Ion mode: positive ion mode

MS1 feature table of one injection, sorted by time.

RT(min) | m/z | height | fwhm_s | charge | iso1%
7.56 | 163.060 | 3.1e5 | 50 | - | -
7.56 | 228.980 | 2.7e5 | 25 | - | -
7.56 | 286.906 | 2.4e5 | 54 | - | -
7.56 | 191.055 | 2.3e5 | 35 | - | -
7.56 | 204.087 | 2.2e5 | 35 | - | -
7.56 | 274.972 | 1.9e5 | 31 | - | -
7.56 | 243.978 | 1.7e5 | 13 | - | -
7.61 | 264.933 | 1.3e6 | 16 | - | -
7.61 | 236.938 | 1.3e6 | 13 | 1 | 27
7.61 | 224.012 | 1.2e6 | 16 | - | -
7.61 | 113.992 | 1.1e6 | 31 | - | -
7.61 | 226.012 | 9.7e5 | 44 | - | -
7.61 | 113.991 | 7.7e5 | 41 | - | -
7.61 | 331.029 | 6.1e5 | 25 | - | -
7.61 | 200.991 | 5.9e5 | 28 | - | -
7.61 | 203.983 | 5.3e5 | 41 | - | -
7.61 | 304.931 | 3.8e5 | 53 | - | -
7.61 | 494.812 | 3.5e5 | 22 | - | -
7.61 | 283.263 | 3.2e5 | 16 | - | -
7.61 | 225.996 | 3.0e5 | 57 | - | -
7.61 | 171.993 | 3.0e5 | 31 | - | -
7.61 | 271.964 | 2.7e5 | 13 | - | -
7.61 | 332.886 | 2.6e5 | 66 | - | -
7.61 | 200.972 | 2.5e5 | 13 | - | -
7.61 | 280.915 | 2.4e5 | 88 | - | -
7.61 | 278.965 | 1.5e5 | 19 | - | -
7.67 | 223.988 | 1.2e6 | 22 | - | -
7.67 | 169.977 | 1.2e6 | 19 | - | -
7.67 | 438.217 | 8.4e5 | 31 | - | -
7.67 | 201.976 | 7.5e5 | 13 | - | -
7.67 | 316.914 | 7.0e5 | 28 | - | -
7.67 | 230.982 | 6.3e5 | 22 | - | -
7.67 | 228.008 | 5.3e5 | 13 | - | -
7.67 | 279.159 | 5.2e5 | 38 | - | -
7.67 | 237.940 | 3.8e5 | 57 | - | -
7.67 | 239.225 | 3.8e5 | 31 | - | -
7.67 | 188.979 | 3.2e5 | 57 | - | -
7.67 | 308.887 | 3.0e5 | 44 | - | -
7.67 | 198.097 | 2.4e5 | 28 | - | -
7.67 | 203.971 | 2.4e5 | 25 | - | -
